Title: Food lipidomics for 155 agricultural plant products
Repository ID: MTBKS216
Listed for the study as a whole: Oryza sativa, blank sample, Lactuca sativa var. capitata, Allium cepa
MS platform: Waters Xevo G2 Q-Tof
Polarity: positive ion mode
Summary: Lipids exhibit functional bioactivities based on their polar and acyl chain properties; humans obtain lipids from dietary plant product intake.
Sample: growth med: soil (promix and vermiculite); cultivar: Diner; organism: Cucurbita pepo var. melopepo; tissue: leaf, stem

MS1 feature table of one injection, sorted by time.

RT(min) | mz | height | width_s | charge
4.73 | 688.487 | 1.2e3 | 18 | -
4.73 | 887.501 | 1.1e3 | 13 | -
4.73 | 149.932 | 9.0e2 | 72 | -
4.73 | 711.480 | 6.7e2 | 20 | -
4.73 | 575.510 | 4.2e2 | 18 | -
4.73 | 601.427 | 3.6e2 | 11 | -
4.77 | 712.511 | 5.1e2 | 10 | -
4.77 | 690.495 | 5.1e2 | 20 | -
4.80 | 805.576 | 9.7e2 | 10 | -
4.80 | 806.579 | 9.7e2 | 9 | -
4.80 | 796.581 | 8.9e2 | 6 | -
4.80 | 611.563 | 5.5e2 | 12 | -
4.80 | 803.645 | 3.3e2 | 15 | -
4.84 | 818.634 | 1.1e3 | 12 | -
4.84 | 826.631 | 5.6e2 | 7 | -
4.84 | 792.541 | 5.1e2 | 26 | -
4.84 | 552.424 | 5.0e2 | 14 | -
4.88 | 391.287 | 1.2e3 | 21 | -
4.88 | 147.932 | 1.1e3 | 44 | -
4.88 | 838.621 | 7.5e2 | 12 | -
4.88 | 167.037 | 3.9e2 | 33 | -
4.91 | 599.505 | 1.3e3 | 6 | 1
4.91 | 747.576 | 6.4e2 | 4 | -
4.91 | 931.588 | 4.2e2 | 10 | -
4.92 | 895.535 | 1.5e3 | 6 | -
4.92 | 903.555 | 1.4e3 | 11 | 1
4.92 | 842.681 | 1.1e3 | 11 | -
4.92 | 712.483 | 6.3e2 | 24 | -
4.92 | 710.472 | 5.4e2 | 6 | -
4.92 | 585.536 | 4.2e2 | 7 | -
4.94 | 149.024 | 9.2e2 | 8 | -
4.94 | 870.581 | 7.3e2 | 5 | -
4.94 | 585.513 | 6.6e2 | 4 | -
4.94 | 311.255 | 3.6e2 | 13 | -
4.94 | 925.522 | 3.4e2 | 7 | -
4.94 | 809.588 | 3.3e2 | 11 | -
4.96 | 820.630 | 1.3e3 | 4 | -
4.96 | 660.553 | 1.1e3 | 6 | 1
4.96 | 886.567 | 8.2e2 | 4 | -
4.96 | 188.957 | 8.0e2 | 46 | -
4.96 | 758.480 | 5.5e2 | 10 | -
4.96 | 479.842 | 3.2e2 | 4 | -
4.97 | 924.710 | 1.6e3 | 5 | 1
4.97 | 783.554 | 1.1e3 | 15 | -
4.97 | 479.859 | 4.3e2 | 6 | -
4.98 | 688.474 | 8.8e2 | 4 | -
4.98 | 815.631 | 8.6e2 | 6 | -
4.98 | 714.508 | 7.8e2 | 7 | -
4.98 | 889.526 | 5.4e2 | 4 | -
4.99 | 903.581 | 1.3e3 | 14 | -
4.99 | 657.585 | 8.4e2 | 5 | -
4.99 | 998.735 | 5.4e2 | 9 | -
5.00 | 999.726 | 5.8e2 | 5 | -
5.00 | 471.857 | 3.2e2 | 6 | -
5.03 | 624.559 | 1.5e3 | 8 | 1
5.03 | 611.475 | 1.4e3 | 6 | -
5.03 | 852.651 | 1.0e3 | 8 | -
5.03 | 170.128 | 8.1e2 | 31 | -
5.03 | 912.505 | 7.5e2 | 6 | -
5.03 | 577.522 | 7.5e2 | 8 | -
5.03 | 694.492 | 3.7e2 | 8 | -
5.03 | 207.156 | 3.6e2 | 12 | -
5.06 | 631.473 | 1.3e3 | 4 | -
5.06 | 594.514 | 1.1e3 | 6 | -
5.06 | 967.589 | 3.6e2 | 6 | -
5.08 | 924.531 | 1.2e3 | 8 | -
5.08 | 710.483 | 4.8e2 | 8 | -
5.08 | 167.032 | 3.5e2 | 8 | -
5.10 | 550.412 | 4.5e2 | 6 | -
5.10 | 549.499 | 3.6e2 | 7 | -
5.11 | 623.623 | 8.7e2 | 4 | -
5.11 | 917.561 | 4.2e2 | 3 | -
5.11 | 666.575 | 3.7e2 | 8 | -
5.11 | 392.292 | 3.1e2 | 5 | -
5.12 | 943.609 | 1.1e3 | 3 | -
5.12 | 804.643 | 5.5e2 | 5 | -
5.12 | 537.488 | 3.5e2 | 7 | -
5.14 | 688.491 | 1.1e3 | 10 | -
5.14 | 838.648 | 9.1e2 | 3 | -
5.14 | 844.591 | 7.8e2 | 13 | -
5.14 | 689.480 | 6.4e2 | 3 | -
5.15 | 865.525 | 1.3e3 | 6 | -
5.15 | 991.731 | 6.6e2 | 6 | -
5.18 | 895.283 | 6.5e2 | 6 | -
5.20 | 1549.165 | 1.0e3 | 11 | -
5.20 | 953.596 | 7.8e2 | 9 | -
5.20 | 1465.012 | 4.9e2 | 13 | -
5.21 | 1342.317 | 1.4e3 | 6 | -
5.21 | 896.683 | 1.0e3 | 7 | -
5.21 | 615.245 | 9.0e2 | 9 | 1
5.21 | 1339.811 | 8.3e2 | 4 | -
5.23 | 894.287 | 1.0e3 | 9 | -
5.27 | 568.414 | 8.4e2 | 9 | -
5.27 | 896.043 | 3.6e2 | 7 | -
5.30 | 789.623 | 7.6e2 | 17 | -
5.30 | 619.539 | 6.7e2 | 10 | -
5.30 | 974.711 | 4.6e2 | 8 | -
5.34 | 873.577 | 1.5e3 | 6 | -
5.34 | 760.586 | 1.2e3 | 37 | -
5.34 | 759.559 | 1.1e3 | 25 | -
